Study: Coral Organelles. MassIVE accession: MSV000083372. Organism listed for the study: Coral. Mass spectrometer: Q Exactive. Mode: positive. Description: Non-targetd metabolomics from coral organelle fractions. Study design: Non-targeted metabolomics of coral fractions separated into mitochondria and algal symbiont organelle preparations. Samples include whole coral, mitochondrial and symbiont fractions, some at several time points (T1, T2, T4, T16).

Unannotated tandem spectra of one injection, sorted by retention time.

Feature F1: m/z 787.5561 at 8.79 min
ions = [(787.553, 100.00), (785.526, 5.43), (728.518, 4.89), (585.976, 5.43), (571.988, 5.43), (565.394, 4.80), (559.540, 5.88), (502.366, 5.34), (465.811, 5.43), (374.229, 6.52), (331.335, 4.80), (285.811, 7.51), (284.814, 7.15), (283.106, 5.16), (279.012, 4.80), (245.114, 5.43), (243.209, 6.43), (219.182, 5.25), (190.902, 13.31), (140.061, 5.07), (121.101, 7.06), (107.089, 5.61)]

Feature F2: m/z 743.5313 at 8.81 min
ions = [(743.530, 100.00), (382.307, 3.90), (342.731, 3.05), (339.250, 4.10), (284.817, 3.95), (270.064, 2.70), (229.126, 2.75), (219.138, 3.25), (184.071, 4.64), (177.164, 2.75), (170.963, 3.10), (121.101, 3.65), (111.075, 2.95)]

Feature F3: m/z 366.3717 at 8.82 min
ions = [(366.371, 18.04), (324.378, 2.39), (290.072, 4.81), (285.296, 16.97), (284.294, 100.00), (237.106, 1.95), (182.075, 2.42), (155.108, 1.99), (116.110, 2.93), (111.116, 2.49), (111.082, 2.39), (102.093, 2.21), (97.101, 2.49)]

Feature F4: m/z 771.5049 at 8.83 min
ions = [(771.500, 100.00), (545.271, 7.56), (543.286, 8.79), (523.081, 6.05), (495.285, 7.37), (470.280, 12.29), (469.275, 36.30), (459.857, 6.34), (447.295, 6.71), (437.197, 5.48), (380.022, 5.95), (368.749, 5.67), (346.270, 11.91), (342.119, 5.86), (314.247, 6.24), (284.799, 10.21), (274.244, 5.39), (265.106, 11.63), (247.171, 5.39), (231.220, 6.62), (198.982, 6.81), (197.118, 5.58), (196.875, 7.56), (195.004, 9.08), (171.018, 8.60), (133.107, 5.58), (132.098, 7.94), (125.024, 5.48)]

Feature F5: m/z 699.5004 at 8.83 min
ions = [(699.505, 100.00), (696.496, 2.26), (659.027, 2.76), (569.294, 2.97), (505.228, 2.42), (401.311, 2.26), (389.137, 2.88), (384.732, 2.42), (357.151, 3.43), (321.169, 2.42), (304.077, 3.05), (302.794, 2.30), (293.148, 2.47), (287.056, 3.26), (284.969, 2.21), (229.209, 2.30), (228.191, 2.84), (227.104, 2.26), (213.167, 2.38), (186.980, 2.34), (184.983, 2.34), (166.044, 3.68), (147.107, 2.67), (99.031, 2.84), (95.086, 3.85)]

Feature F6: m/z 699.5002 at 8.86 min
ions = [(699.501, 100.00), (557.503, 2.54), (471.346, 2.91), (442.254, 2.68), (410.180, 3.32), (337.266, 2.49), (325.152, 2.58), (307.111, 2.68), (291.131, 3.37), (275.910, 3.14), (233.168, 2.72), (227.100, 3.05), (227.026, 2.72), (220.024, 3.14), (190.898, 4.29), (168.062, 4.57), (119.075, 3.14), (118.087, 3.18)]

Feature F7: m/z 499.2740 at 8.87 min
ions = [(499.277, 55.76), (497.394, 100.00), (410.782, 3.74), (311.103, 2.88), (215.141, 3.17), (195.137, 2.79), (190.901, 2.84), (184.892, 3.31), (171.021, 3.59), (127.074, 3.22)]

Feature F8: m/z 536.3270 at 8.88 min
ions = [(499.276, 2.09), (497.283, 1.93), (423.239, 1.76), (421.231, 5.00), (415.794, 1.80), (383.172, 3.12), (366.168, 21.59), (366.116, 3.14), (365.168, 70.36), (328.109, 2.06), (327.112, 5.47), (311.114, 2.94), (310.106, 14.25), (309.245, 1.95), (309.104, 100.00), (299.298, 2.02), (294.071, 1.87), (283.288, 2.00), (282.275, 14.77), (281.295, 3.56), (272.051, 2.46), (271.050, 3.75), (254.049, 10.45), (253.042, 81.74), (233.070, 1.84), (225.042, 3.62), (177.010, 2.59), (147.115, 4.10)]

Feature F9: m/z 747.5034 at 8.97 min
ions = [(747.506, 100.00), (628.440, 5.00), (576.256, 5.25), (520.287, 9.04), (519.292, 8.72), (496.287, 5.33), (495.302, 5.73), (492.218, 5.49), (469.276, 35.52), (469.211, 4.60), (446.384, 6.13), (419.198, 5.33), (405.190, 4.52), (369.301, 5.25), (359.208, 4.76), (338.118, 5.49), (316.007, 4.60), (313.048, 5.81), (285.239, 6.46), (284.810, 6.05), (268.823, 4.92), (239.127, 5.89), (211.093, 7.18), (200.077, 5.49), (190.905, 6.29), (183.059, 6.46), (165.926, 4.84), (145.994, 4.76)]

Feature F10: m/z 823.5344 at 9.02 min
ions = [(823.530, 100.00), (821.508, 5.12), (570.298, 6.44), (569.304, 15.08), (496.306, 8.27), (495.293, 35.35), (364.254, 4.32), (363.261, 4.61), (339.293, 5.71), (319.134, 5.27), (311.257, 12.08), (289.215, 12.81), (284.812, 8.86), (267.128, 4.83), (260.107, 4.83), (255.228, 5.71), (247.169, 4.39), (243.090, 6.29), (238.092, 4.46), (237.178, 4.90), (195.098, 4.68), (190.898, 4.83), (189.087, 5.49), (184.074, 14.27), (141.015, 4.68), (137.091, 4.76), (135.079, 5.71), (123.086, 4.90)]

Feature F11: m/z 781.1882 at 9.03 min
ions = [(781.190, 100.00), (431.085, 4.23), (430.092, 2.84), (374.095, 4.50), (373.095, 6.02), (372.099, 4.48), (361.024, 6.66), (360.025, 6.54), (359.027, 13.43), (358.068, 5.84), (357.068, 14.84), (356.068, 11.14), (355.065, 16.48), (301.063, 10.75), (300.059, 10.89), (299.061, 10.64), (297.082, 3.91), (287.008, 5.32), (286.009, 2.82), (285.014, 7.00), (281.049, 3.70), (227.039, 3.93), (225.044, 7.50), (224.057, 3.09), (223.064, 4.89), (184.075, 3.66), (167.057, 5.59), (103.045, 2.84)]

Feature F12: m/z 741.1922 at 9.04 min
ions = [(429.090, 8.02), (417.033, 10.17), (416.034, 7.66), (415.031, 14.82), (361.027, 12.33), (360.031, 8.65), (359.027, 50.59), (356.072, 4.08), (355.070, 11.29), (345.974, 4.03), (344.974, 10.72), (343.007, 4.67), (341.014, 10.42), (301.061, 12.67), (300.061, 27.20), (299.060, 100.00), (285.011, 14.18), (283.030, 4.35), (282.049, 5.05), (281.050, 13.87), (240.095, 5.28), (239.094, 39.97), (226.041, 6.64), (225.042, 23.21), (221.081, 5.44), (207.029, 4.96), (167.055, 35.69), (149.042, 17.09)]

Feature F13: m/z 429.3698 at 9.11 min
ions = [(429.370, 18.75), (427.303, 7.60), (233.164, 11.15), (219.135, 29.03), (215.141, 8.75), (205.127, 32.40), (201.129, 7.02), (191.109, 15.67), (190.136, 7.69), (189.157, 7.21), (189.123, 8.37), (187.146, 7.79), (187.105, 11.63), (179.107, 8.75), (178.095, 8.27), (177.093, 42.97), (175.114, 7.60), (173.134, 7.12), (166.095, 18.65), (165.089, 100.00), (163.113, 25.95), (149.096, 22.50), (139.113, 7.98), (139.074, 18.18), (137.092, 9.14), (135.079, 10.77), (109.102, 7.79), (101.062, 7.98)]

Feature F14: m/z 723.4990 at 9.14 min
ions = [(723.499, 100.00), (694.745, 1.31), (608.390, 1.36), (553.313, 1.38), (523.253, 1.33), (522.458, 1.81), (496.295, 6.08), (495.287, 14.81), (470.278, 10.57), (469.276, 24.66), (447.289, 2.86), (438.193, 1.46), (363.201, 1.27), (342.785, 1.23), (312.140, 1.27), (311.252, 1.57), (285.241, 5.31), (243.077, 4.22), (242.071, 1.25), (241.186, 1.40), (203.053, 1.23), (185.034, 2.13), (183.035, 1.55), (153.131, 1.40), (135.094, 1.29), (110.040, 1.51), (109.105, 1.89), (99.077, 1.29)]

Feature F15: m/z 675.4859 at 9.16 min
ions = [(675.493, 100.00), (571.487, 6.52), (436.295, 6.82), (435.272, 21.14), (343.069, 5.44), (342.025, 5.73), (339.133, 6.82), (253.184, 5.73), (223.129, 6.13), (184.888, 5.53), (161.121, 5.44), (153.085, 6.92)]

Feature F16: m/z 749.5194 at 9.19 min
ions = [(749.515, 100.00), (698.062, 5.58), (582.423, 5.13), (513.198, 5.28), (497.306, 7.40), (497.259, 5.13), (496.304, 16.22), (495.295, 77.00), (495.209, 7.24), (473.315, 5.81), (471.449, 4.38), (355.070, 4.23), (312.268, 4.53), (311.258, 7.40), (285.818, 4.23), (284.790, 5.36), (255.228, 6.11), (244.081, 4.38), (243.069, 6.79), (240.239, 4.53), (237.222, 6.04), (231.191, 4.90), (227.200, 13.44), (207.091, 4.75), (145.052, 5.89), (133.089, 4.53), (129.059, 4.98), (97.070, 4.68)]

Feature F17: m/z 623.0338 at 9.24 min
ions = [(623.027, 94.10), (559.024, 4.67), (558.010, 37.57), (541.005, 13.89), (540.001, 100.00), (478.982, 4.26), (477.982, 36.64), (475.988, 21.71), (457.985, 8.55), (455.988, 17.00), (415.967, 15.55), (413.973, 18.48), (393.965, 23.41), (391.966, 6.62), (373.964, 5.53), (371.960, 4.21), (353.955, 4.85), (351.957, 10.70), (349.962, 4.55), (333.944, 4.38), (331.950, 10.50), (310.996, 4.02), (291.933, 4.97), (290.920, 4.06), (289.942, 7.14), (287.944, 5.74), (245.924, 5.40), (204.976, 4.94)]

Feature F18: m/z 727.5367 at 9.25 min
ions = [(727.546, 100.00), (724.510, 5.46), (687.587, 5.94), (685.417, 9.16), (679.445, 6.63), (567.324, 7.80), (557.431, 5.26), (551.342, 6.14), (512.293, 6.63), (502.427, 6.63), (495.244, 5.65), (469.303, 5.26), (416.021, 7.31), (337.230, 5.55), (327.695, 5.65), (311.257, 7.41), (310.816, 5.26), (252.230, 7.12), (244.022, 6.34), (229.007, 5.26), (216.104, 5.36), (208.109, 5.65), (193.159, 5.75), (190.906, 6.04), (162.867, 6.14), (155.069, 7.02), (144.987, 5.46), (137.061, 7.51)]

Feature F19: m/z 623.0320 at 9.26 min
ions = [(623.038, 84.16), (559.024, 3.88), (558.021, 28.46), (541.013, 10.85), (540.010, 100.00), (478.988, 4.06), (477.990, 32.99), (475.997, 22.39), (457.987, 7.71), (455.988, 19.68), (415.977, 12.69), (413.977, 14.35), (395.969, 4.36), (393.973, 19.86), (391.974, 5.44), (373.966, 3.97), (353.954, 3.98), (351.959, 6.79), (333.949, 4.88), (331.954, 11.13), (329.963, 4.37), (290.932, 5.24), (289.941, 5.49), (288.935, 3.77), (287.944, 5.46), (269.936, 5.63), (247.935, 4.73), (204.970, 3.64)]

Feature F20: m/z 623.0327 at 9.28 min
ions = [(623.033, 86.63), (559.017, 4.41), (558.018, 36.35), (541.010, 11.29), (540.007, 100.00), (477.989, 40.95), (476.994, 4.80), (475.996, 33.29), (457.985, 8.59), (455.986, 27.14), (415.972, 20.10), (413.975, 16.48), (395.970, 6.91), (393.973, 30.58), (391.975, 4.39), (373.971, 6.99), (353.955, 8.20), (351.962, 12.47), (333.956, 4.85), (331.952, 15.78), (309.957, 4.94), (291.941, 7.01), (290.930, 5.87), (289.945, 9.00), (288.929, 4.39), (269.937, 5.86), (204.972, 4.63), (125.993, 4.46)]

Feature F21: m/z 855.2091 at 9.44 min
ions = [(855.218, 100.00), (430.081, 5.78), (375.094, 5.93), (374.091, 5.29), (374.053, 6.08), (373.096, 10.28), (371.105, 6.72), (361.030, 19.73), (360.036, 9.99), (359.981, 5.54), (359.027, 20.07), (357.067, 30.20), (356.070, 26.25), (355.068, 28.27), (327.147, 5.64), (303.022, 8.40), (301.055, 6.48), (300.062, 8.85), (299.063, 25.17), (287.010, 6.87), (285.010, 17.49), (226.042, 5.64), (225.045, 5.98), (224.061, 6.23), (223.068, 15.82), (190.903, 7.86), (184.072, 5.98), (167.052, 10.58)]

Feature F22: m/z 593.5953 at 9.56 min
ions = [(435.199, 2.01), (393.223, 2.01), (365.125, 1.91), (337.362, 1.81), (337.139, 1.72), (328.335, 3.20), (327.338, 22.01), (323.844, 1.78), (313.315, 2.10), (312.313, 2.88), (311.313, 19.58), (310.309, 100.00), (309.322, 18.99), (282.282, 3.82), (261.130, 1.94), (253.101, 1.75), (252.118, 1.78), (251.085, 1.97), (229.019, 1.84), (213.049, 1.78), (209.120, 1.78), (206.892, 1.94), (196.834, 2.27), (184.991, 2.39), (173.035, 1.72), (135.116, 2.78), (123.085, 2.75), (95.089, 2.65)]

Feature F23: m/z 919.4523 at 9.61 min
ions = [(917.687, 4.57), (753.538, 16.33), (752.547, 33.15), (752.042, 6.18), (751.531, 100.00), (751.455, 9.64), (746.540, 4.57), (641.265, 6.09), (621.434, 5.33), (563.436, 5.67), (497.305, 21.33), (469.170, 6.18), (463.049, 6.77), (381.180, 4.57), (313.275, 5.75), (299.120, 4.57), (291.234, 5.33), (251.853, 6.35), (248.998, 4.48), (209.151, 5.67), (198.977, 8.88), (191.089, 5.16), (190.897, 7.36), (183.067, 5.08), (167.066, 6.94), (146.983, 5.08), (132.987, 5.67), (107.967, 5.75)]

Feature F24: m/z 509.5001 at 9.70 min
ions = [(491.492, 4.57), (435.235, 5.40), (340.087, 6.15), (339.133, 6.98), (312.198, 4.73), (310.313, 12.04), (299.295, 4.90), (285.816, 8.14), (283.287, 5.15), (282.280, 100.00), (281.286, 6.56), (279.098, 4.98), (260.993, 5.15), (255.248, 19.35), (254.243, 52.39), (253.262, 14.70), (226.207, 6.40), (223.088, 4.57), (212.052, 5.73), (211.996, 5.81), (211.123, 5.40), (208.138, 5.56), (195.097, 12.29), (171.066, 4.49), (156.072, 5.81), (148.061, 5.81), (139.063, 4.49)]

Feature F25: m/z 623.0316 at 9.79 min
ions = [(623.031, 90.50), (558.016, 24.47), (541.009, 14.19), (540.005, 100.00), (477.990, 43.29), (475.998, 25.86), (457.987, 12.93), (455.985, 20.65), (416.959, 5.73), (415.966, 20.45), (414.960, 7.83), (413.976, 10.68), (393.963, 25.86), (391.976, 7.75), (353.957, 10.68), (351.962, 7.00), (349.971, 5.30), (333.954, 7.20), (331.954, 19.93), (311.941, 7.28), (291.949, 5.54), (289.949, 10.52), (287.942, 6.17), (250.912, 6.13), (248.982, 6.29), (243.936, 6.96), (204.977, 7.16), (125.991, 6.01)]

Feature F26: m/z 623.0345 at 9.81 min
ions = [(623.034, 75.05), (558.015, 27.21), (541.007, 8.90), (540.005, 100.00), (477.992, 32.58), (475.992, 19.00), (457.989, 8.21), (455.986, 20.30), (416.970, 7.10), (415.973, 16.51), (414.964, 6.76), (413.973, 18.43), (395.976, 4.52), (393.971, 24.65), (354.938, 4.16), (353.957, 7.74), (352.945, 5.76), (351.960, 10.07), (349.961, 6.14), (333.948, 6.43), (331.959, 15.79), (309.953, 5.26), (291.939, 4.16), (290.007, 5.03), (289.942, 8.08), (269.941, 7.59), (248.969, 4.23), (247.929, 4.34)]

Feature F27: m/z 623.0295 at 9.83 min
ions = [(623.030, 81.36), (558.017, 41.65), (541.003, 13.36), (540.006, 100.00), (477.986, 51.75), (476.997, 6.44), (475.993, 22.98), (457.986, 5.36), (455.990, 24.11), (415.969, 11.47), (413.977, 18.09), (411.976, 4.79), (395.964, 5.60), (393.970, 22.25), (391.975, 8.48), (373.967, 4.41), (353.951, 11.02), (351.962, 7.97), (349.967, 7.55), (333.948, 4.79), (331.953, 15.96), (329.953, 9.52), (291.938, 10.72), (290.923, 6.89), (289.944, 12.58), (269.936, 4.70), (248.915, 4.76), (168.003, 6.41)]

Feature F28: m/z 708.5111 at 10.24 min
ions = [(665.459, 5.70), (664.455, 17.72), (663.449, 47.83), (663.390, 6.65), (611.511, 2.95), (609.400, 6.16), (608.397, 32.86), (607.387, 80.13), (607.276, 2.91), (597.553, 3.12), (553.329, 12.40), (552.330, 36.77), (552.227, 2.66), (551.329, 100.00), (542.962, 2.50), (497.273, 4.45), (496.265, 35.03), (496.188, 2.95), (495.262, 77.34), (480.224, 3.41), (467.185, 3.37), (440.188, 3.70), (439.200, 22.72), (429.737, 2.54), (331.978, 2.87), (312.113, 3.49), (299.117, 2.70), (262.182, 2.75)]

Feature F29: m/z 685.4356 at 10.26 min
ions = [(685.435, 100.00)]

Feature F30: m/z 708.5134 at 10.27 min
ions = [(665.461, 4.60), (664.457, 16.70), (663.449, 38.87), (610.413, 1.06), (609.393, 7.75), (609.342, 1.28), (608.391, 31.03), (607.391, 66.36), (607.266, 1.02), (554.339, 2.09), (553.332, 10.51), (552.331, 35.40), (551.329, 100.00), (497.270, 3.49), (496.267, 27.95), (495.265, 93.70), (495.165, 2.57), (440.201, 6.04), (439.201, 24.16), (383.132, 2.96), (363.172, 2.05)]
